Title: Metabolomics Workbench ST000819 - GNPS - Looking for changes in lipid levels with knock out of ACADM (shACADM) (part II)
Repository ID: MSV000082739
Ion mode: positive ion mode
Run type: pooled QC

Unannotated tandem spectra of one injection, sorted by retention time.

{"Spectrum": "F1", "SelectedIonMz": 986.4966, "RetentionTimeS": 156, "mz": [581.239,637.301,638.308,639.305,654.329,655.331,656.336,659.281,660.288,675.261,676.258,677.267,682.359,683.360], "height": [11,100,10,9,23,5,5,8,6,8,6,4,97,3]}

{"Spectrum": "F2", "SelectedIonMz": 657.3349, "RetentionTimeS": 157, "mz": [527.183,528.188,581.239,582.244,583.247,584.251,637.301,638.305,639.310,640.313,657.332], "height": [3,5,5,4,11,27,12,11,3,100,28]}

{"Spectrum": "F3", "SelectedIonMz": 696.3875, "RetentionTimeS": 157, "mz": [59.064,60.065,60.084,525.182,581.241,637.303,694.145], "height": [100,11,5,6,32,93,5]}

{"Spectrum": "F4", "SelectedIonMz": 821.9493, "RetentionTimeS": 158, "mz": [353.267,581.243,637.303,638.308,648.296,654.330,656.805,659.288,660.277,783.416], "height": [2,11,93,3,5,30,34,100,3,2]}

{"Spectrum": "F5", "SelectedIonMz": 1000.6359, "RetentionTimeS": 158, "mz": [151.096,347.315,364.341,637.301,654.320,710.391,1000.637], "height": [34,44,100,16,4,9,48]}

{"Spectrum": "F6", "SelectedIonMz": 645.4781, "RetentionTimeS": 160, "mz": [89.062,115.087,117.086,119.085,133.086,177.111,221.137,265.165,313.309,315.227,353.264,375.249,376.322,440.351,459.287,460.285,525.190,531.256,532.274,532.288,585.168,585.194,585.460,610.343,610.430,636.957,645.477], "height": [1,2,1,1,2,1,1,1,1,30,8,1,2,1,1,2,1,1,2,2,1,1,1,1,1,4,100]}

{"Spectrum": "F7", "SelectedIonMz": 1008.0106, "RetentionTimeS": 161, "mz": [336.323,354.340,369.297,370.299,371.308,371.362,581.242,637.304,638.300,654.318,654.360,655.298,655.337,677.409,677.495,677.543,682.366,724.391,724.419,725.393,725.415,737.436,947.678,947.692,977.880,990.587,990.633,1008.000], "height": [13,29,26,16,9,9,25,100,43,15,17,18,7,7,36,10,6,13,55,16,11,17,9,8,12,15,10,8]}

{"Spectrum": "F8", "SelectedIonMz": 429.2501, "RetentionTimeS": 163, "mz": [295.193,309.209,313.206,369.230,383.329,429.252], "height": [100,25,3,21,2,93]}

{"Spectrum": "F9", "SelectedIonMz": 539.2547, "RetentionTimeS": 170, "mz": [104.103,107.050,121.063,131.047,131.084,133.063,141.069,144.058,145.063,147.079,159.080,175.015,184.071,227.038,231.076,253.124,284.265,287.135,477.244,483.195,521.377,537.553,539.254], "height": [1,4,1,2,3,1,1,1,1,1,25,6,3,1,7,2,1,1,1,12,1,1,100]}

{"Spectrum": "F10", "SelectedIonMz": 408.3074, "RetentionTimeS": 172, "mz": [81.020,94.027,136.074,149.022,150.089,164.103,178.119,192.135,195.117,206.151,220.168,221.174,222.182,248.160,249.169,249.206,250.176,264.192,266.172,278.210,279.157,294.204,362.303,391.283,406.293,408.308], "height": [9,4,2,8,5,5,7,5,2,6,5,52,5,3,3,8,74,2,27,11,2,5,18,7,18,100]}

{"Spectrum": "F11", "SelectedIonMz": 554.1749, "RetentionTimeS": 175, "mz": [207.031,223.063,266.999,281.051,297.082,341.016,355.068,371.100,420.187,429.085,445.117,519.138,537.145,537.435,554.173], "height": [8,25,15,18,6,3,68,100,4,2,2,6,10,13,27]}

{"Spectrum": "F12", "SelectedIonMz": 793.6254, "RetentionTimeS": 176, "mz": [220.166,221.174,222.182,249.168,250.177,266.171,362.301,406.292,408.307,793.623], "height": [3,28,3,2,28,13,13,11,100,43]}
